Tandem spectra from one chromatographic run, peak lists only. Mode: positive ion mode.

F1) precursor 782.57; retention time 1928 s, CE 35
high [above 50% of base peak]: 723.57
mid [15-50%]: 502.29,520.57,598.71,696.40,697.10,722.48,736.19
low [below 15%]: 239.16,527.54,613.76,620.19,644.13,646.59,652.24,694.64,725.46,764.57

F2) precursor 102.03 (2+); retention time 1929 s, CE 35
high [above 50% of base peak]: 59.93,81.80,90.68

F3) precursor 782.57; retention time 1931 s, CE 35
high [above 50% of base peak]: 723.44
mid [15-50%]: 502.58,520.43,599.65,697.04,719.07,722.44
low [below 15%]: 484.38,530.20,557.89,660.75,675.76,692.64,695.69,740.99,752.57,762.05,763.28

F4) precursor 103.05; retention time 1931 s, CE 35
high [above 50% of base peak]: 59.92,81.81
mid [15-50%]: 90.71

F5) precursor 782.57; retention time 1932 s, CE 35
high [above 50% of base peak]: 471.48,527.35,555.02,676.52,683.68,697.68,720.13,724.56,746.63
mid [15-50%]: 451.57,578.92,598.51,637.39,641.99,685.30,698.70,719.48,736.67

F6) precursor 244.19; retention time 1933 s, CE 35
high [above 50% of base peak]: 226.22

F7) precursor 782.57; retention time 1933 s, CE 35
high [above 50% of base peak]: 722.45,723.48
mid [15-50%]: 599.87,684.62,764.26
low [below 15%]: 352.25,455.47,520.23,578.06,585.94,594.67,618.57,660.74,697.70,705.40,719.05,719.80

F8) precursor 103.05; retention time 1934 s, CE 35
high [above 50% of base peak]: 59.95,81.81,90.76

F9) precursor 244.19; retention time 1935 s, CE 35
high [above 50% of base peak]: 226.19
low [below 15%]: 227.21

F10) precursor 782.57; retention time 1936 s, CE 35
high [above 50% of base peak]: 664.77,722.99,723.62
mid [15-50%]: 441.50,502.44,525.24,566.65,598.42,620.10,646.10,651.23,652.76,684.35
low [below 15%]: 503.29,520.37,599.48,622.62,736.46

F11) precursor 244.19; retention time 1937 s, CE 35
high [above 50% of base peak]: 226.23
low [below 15%]: 227.31

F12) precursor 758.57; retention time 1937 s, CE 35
high [above 50% of base peak]: 478.47,497.64,502.69,600.45,646.25,712.16
mid [15-50%]: 281.10,347.34,428.82,476.50,496.51,501.75,573.61,587.32,696.31,719.63,723.16,726.82

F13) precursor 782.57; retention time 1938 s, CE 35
high [above 50% of base peak]: 502.28,520.61,723.64
mid [15-50%]: 323.40,459.35,597.52,608.33,647.37,670.50,696.57,722.35,723.01
low [below 15%]: 334.40,381.30,500.34,516.95,584.68,736.61

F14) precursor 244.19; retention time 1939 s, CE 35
high [above 50% of base peak]: 226.21
low [below 15%]: 227.21

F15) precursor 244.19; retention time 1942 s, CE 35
high [above 50% of base peak]: 226.21
low [below 15%]: 227.20

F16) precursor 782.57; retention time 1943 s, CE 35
high [above 50% of base peak]: 722.52,723.42
mid [15-50%]: 502.40,520.35,599.70,697.01
low [below 15%]: 249.03,585.83,598.86,602.53,635.39,647.00,668.58,679.28,718.95,726.61,736.93,745.50

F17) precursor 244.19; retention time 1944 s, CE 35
high [above 50% of base peak]: 226.20

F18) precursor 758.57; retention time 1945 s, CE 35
high [above 50% of base peak]: 281.24,502.66,646.79,647.54,741.44
mid [15-50%]: 277.19,298.76,325.48,378.96,479.70,496.27,503.69,589.28,660.62,696.23,700.24,717.61,723.25

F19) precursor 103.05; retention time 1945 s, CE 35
high [above 50% of base peak]: 59.91,81.80,90.66

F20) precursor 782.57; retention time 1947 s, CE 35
high [above 50% of base peak]: 502.60,520.24,723.47
mid [15-50%]: 411.51,590.16,596.46,598.87,599.73,636.54,664.26,682.37,719.18,735.71,740.81
low [below 15%]: 528.44,584.96,697.24,722.29

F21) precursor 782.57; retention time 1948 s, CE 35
high [above 50% of base peak]: 317.50,503.67,586.94,616.92,671.43,719.82,740.62,765.41
mid [15-50%]: 463.70,470.74,520.61,563.53,591.80,599.77,611.80,697.68,698.69,723.43

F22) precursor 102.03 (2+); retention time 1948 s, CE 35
high [above 50% of base peak]: 59.92,81.82,90.79

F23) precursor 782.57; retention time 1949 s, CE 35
high [above 50% of base peak]: 722.43,723.45
mid [15-50%]: 502.71,520.34,697.57,764.49
low [below 15%]: 270.34,402.21,445.88,462.41,501.49,527.52,585.58,597.45,698.22,699.19

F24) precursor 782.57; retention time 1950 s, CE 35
high [above 50% of base peak]: 698.59,707.85,724.31,765.64
mid [15-50%]: 277.66,335.14,415.07,478.43,502.35,503.25,577.50,598.70,611.92,724.91,747.62,749.22,752.56,762.04

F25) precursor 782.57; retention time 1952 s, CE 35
high [above 50% of base peak]: 503.47,643.71,724.67,765.05
mid [15-50%]: 336.13,345.41,387.01,405.06,467.72,500.06,520.29,527.56,541.29,586.62,660.32,714.87,747.34,763.08

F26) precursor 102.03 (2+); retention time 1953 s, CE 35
high [above 50% of base peak]: 59.95,81.79,90.64

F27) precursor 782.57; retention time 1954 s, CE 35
high [above 50% of base peak]: 723.57,764.51
mid [15-50%]: 456.28,470.25,502.50,520.61,526.70,606.51,696.75,722.48,738.36,762.95
low [below 15%]: 492.60,599.53,713.45,718.77,728.23,734.18

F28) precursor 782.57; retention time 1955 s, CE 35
high [above 50% of base peak]: 503.49,520.56,586.53,697.79,724.76
mid [15-50%]: 271.57,382.42,397.14,409.55,429.67,453.51,521.48,611.41,627.59,683.79,698.66,723.37,737.74

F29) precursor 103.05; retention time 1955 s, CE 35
high [above 50% of base peak]: 59.94,81.84
mid [15-50%]: 90.70

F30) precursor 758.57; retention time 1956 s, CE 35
high [above 50% of base peak]: 281.28,501.93,647.68,659.49,739.29
mid [15-50%]: 459.77,477.79,520.46,573.32,589.06,645.44,658.73,669.14,671.86,673.67,711.37,712.33,740.88

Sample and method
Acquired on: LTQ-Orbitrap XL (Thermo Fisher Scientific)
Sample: blank or medium control
Project: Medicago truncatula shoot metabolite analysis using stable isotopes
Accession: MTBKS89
